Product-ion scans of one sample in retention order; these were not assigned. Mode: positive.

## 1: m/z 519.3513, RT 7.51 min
large: m/z 177.088	184.074	185.077	193.120	209.115	223.131	239.125	255.156	285.167
medium: m/z 179.104	225.146	253.140	269.173	299.062
small: m/z 131.107	163.074	195.136	252.175	322.156	404.680	432.036	502.035

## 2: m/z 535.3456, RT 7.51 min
large: m/z 163.073	177.088	179.104	207.099	223.131	239.125	253.141
medium: m/z 131.107	193.120	209.115	225.109	241.141	251.125	263.257	269.136	325.198
small: m/z 82.929	271.152	285.166	301.163	387.235	528.626

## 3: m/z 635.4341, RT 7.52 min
large: m/z 177.089	179.104	193.120	207.099	223.130	253.141
medium: m/z 131.107	163.073	209.115	239.125
small: m/z 59.050	251.126	255.157	269.137	269.171	285.166	293.172	297.167	325.198	339.214	357.226	369.225

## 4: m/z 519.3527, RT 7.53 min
large: m/z 177.089	184.073	193.120	209.115	223.130	239.125	255.157	285.167
medium: m/z 131.107	179.104	185.077	223.151	225.147	253.142	269.172
small: m/z 59.050	82.926	105.935	164.035	167.055	267.159	299.064

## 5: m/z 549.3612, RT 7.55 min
large: m/z 163.073	177.089	207.099	223.130	239.125	253.141
medium: m/z 179.104	193.120	209.115	269.136	283.152	315.177	369.225
small: m/z 59.050	131.107	135.081	251.124	255.156	285.166	299.182	325.199	484.917

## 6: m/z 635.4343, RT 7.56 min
large: m/z 177.089	179.104	193.120	207.099	223.130	253.141
medium: m/z 163.073	209.115	239.125
small: m/z 59.050	107.985	131.107	251.125	255.156	267.157	269.172	285.167	293.173	295.188	325.198	339.214	369.226

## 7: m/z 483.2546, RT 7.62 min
large: m/z 337.160	423.233	483.254
small: m/z 69.045	455.263

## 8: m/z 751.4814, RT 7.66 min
large: m/z 177.089	193.120	207.099	223.130
medium: m/z 117.055	147.066	241.162	253.141	309.131	325.162	333.814	355.173	373.184
small: m/z 54.034	82.933	131.107	172.133	276.883	337.747	576.527

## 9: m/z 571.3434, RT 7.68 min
large: m/z 423.232	509.306
medium: m/z 60.045	177.089	553.503
small: m/z 81.071	95.086	125.060	193.120	262.254	263.257	280.263	281.267	299.278	337.235	358.365	535.493	571.343

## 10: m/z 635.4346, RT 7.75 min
large: m/z 177.089	179.104	193.120	207.099	223.130	253.141
medium: m/z 131.107	163.073	209.115	239.125	255.156	325.198
small: m/z 59.050	251.126	267.156	269.172	285.166	293.173	297.167	339.214	355.209	369.225

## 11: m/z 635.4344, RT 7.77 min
large: m/z 177.089	179.104	193.120	207.099	223.130	253.141
medium: m/z 131.107	163.073	209.115	239.125	255.156
small: m/z 59.050	251.125	267.157	269.172	285.167	293.172	297.168	325.199	339.215	355.209	369.224

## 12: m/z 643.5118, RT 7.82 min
large: m/z 177.088	193.120	337.235	497.381
medium: m/z 353.266
small: m/z 81.890	82.929	87.067	170.166	209.151	265.178	333.816	409.289	475.960

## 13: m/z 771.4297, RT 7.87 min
large: m/z 545.250	557.253	591.292	621.306
medium: m/z 173.096	177.089	184.074	191.107	205.122	207.100	307.171	313.141	323.126	325.142	513.261	515.278	559.265	561.284	589.277	609.301
small: m/z 193.119	501.263

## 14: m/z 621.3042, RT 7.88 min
large: m/z 173.096	177.089	179.104	325.141	545.249	557.252	589.276	621.307
medium: m/z 163.073	193.120	205.122	207.099	223.130	235.133	239.126	313.141	325.201	333.837	453.225	501.263	513.261	559.264

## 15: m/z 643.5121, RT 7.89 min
large: m/z 177.088	193.120	337.235	497.382
medium: m/z 265.177	353.266
small: m/z 80.026	81.070	82.976	95.086	160.989	209.152	248.261	274.207	306.908	333.847	347.180	355.247	401.324	409.294	518.786

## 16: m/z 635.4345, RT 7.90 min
large: m/z 163.073	177.089	179.104	193.120	207.099	223.130	239.125	253.141
medium: m/z 131.107	209.115	255.157	285.167	325.199	339.215	369.226	498.934
small: m/z 251.125	267.156	269.136	269.172	293.173	512.947

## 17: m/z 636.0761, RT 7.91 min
large: m/z 177.089	223.131	498.934	512.950
medium: m/z 163.073	178.092	179.104	193.120	207.099	209.114	224.134	239.124	253.141	254.143	484.918	554.996
small: m/z 208.102	240.128	255.157	333.832	516.033	516.939

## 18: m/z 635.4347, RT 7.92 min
large: m/z 177.088	179.104	193.120	207.099	223.130	253.141
medium: m/z 163.073	209.114	239.125	251.125	255.157	269.173	285.166	297.167	325.197	369.225	498.931	512.950
small: m/z 131.107	269.137	293.171	355.209

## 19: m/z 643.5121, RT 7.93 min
large: m/z 177.089	193.120	337.235	497.382
medium: m/z 353.266	409.293
small: m/z 69.071	74.898	80.026	83.086	95.086	96.909	173.835	209.152	265.178	355.248	451.396	595.385

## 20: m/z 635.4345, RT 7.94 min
large: m/z 177.089	179.104	193.120	207.099	223.130	253.141
medium: m/z 131.107	163.073	209.115	239.125	255.156	269.172	285.167	325.198	369.226	498.933
small: m/z 251.125	293.173	297.167	339.215	355.210	419.262

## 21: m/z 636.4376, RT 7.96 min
large: m/z 177.089	178.093	179.104	193.120	207.099	223.130	224.134	253.141	254.144	498.933
medium: m/z 163.073	180.108	194.124	208.103	209.115	239.125	240.127	251.126	255.156	269.173	370.225	512.949

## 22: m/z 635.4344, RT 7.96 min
large: m/z 177.089	179.104	193.120	207.099	223.130	253.141
medium: m/z 163.073	209.115	239.125	255.157	269.172	285.167	325.199	339.214	369.225
small: m/z 131.107	251.125	269.136	293.173	297.167	355.209	357.225

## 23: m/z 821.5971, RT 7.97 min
large: m/z 177.089	193.120	223.130
medium: m/z 131.107	209.151	239.162	309.203
small: m/z 59.050	82.922	93.864	131.098	179.104	207.099	240.080	253.142	267.155	284.891	307.187	585.393	821.601

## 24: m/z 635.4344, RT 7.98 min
large: m/z 177.089	179.104	193.120	207.099	223.130	253.141
medium: m/z 131.107	163.073	209.115	239.126	255.157
small: m/z 59.050	251.125	269.138	269.171	285.166	293.171	297.168	325.199	339.215	355.208	369.225

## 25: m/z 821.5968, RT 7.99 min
large: m/z 177.089	193.120	223.131
medium: m/z 131.107	207.099	209.151	239.162	309.204
small: m/z 59.050	75.045	96.057	127.076	179.104	253.141	267.156	293.173	297.165	307.187	321.201	339.215	373.253	585.404

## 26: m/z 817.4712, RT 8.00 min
large: m/z 177.089	191.107	207.099	253.141	283.152
medium: m/z 173.096	205.122	223.130	235.132	329.194	397.201	559.266	561.284	575.299	591.292	635.318	637.334	637.599	645.340	689.364
small: m/z 135.081	301.163

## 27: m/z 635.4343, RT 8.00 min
large: m/z 177.089	179.104	193.120	207.099	223.130	253.141
medium: m/z 131.107	163.073	209.115	239.125	255.157	325.198	369.224
small: m/z 59.050	251.125	267.157	269.139	269.170	285.167	293.172	339.215	355.208

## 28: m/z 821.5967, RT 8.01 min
large: m/z 177.089	193.120	223.130
medium: m/z 131.107	207.099	209.151	239.162
small: m/z 59.050	75.045	179.104	237.147	253.140	267.156	293.171	307.187	309.203	339.215	373.256	821.589

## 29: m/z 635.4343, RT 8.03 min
large: m/z 177.089	179.104	193.120	207.099	223.130	253.141
medium: m/z 131.107	163.073	209.115	239.125	285.168
small: m/z 59.050	251.126	255.157	267.157	269.137	269.172	293.173	325.198	339.214	355.209	369.226

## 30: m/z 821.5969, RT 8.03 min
large: m/z 177.089	193.120	223.130
medium: m/z 131.107	207.099	209.151	239.162
small: m/z 59.050	75.045	179.104	239.186	251.126	253.141	267.156	293.172	307.189	309.203	339.215	373.257	455.300

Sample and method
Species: Berberis aquifolium
Instrument: Orbitrap Fusion
Material: stem
Setting: botanical garden, adult live plants
Study: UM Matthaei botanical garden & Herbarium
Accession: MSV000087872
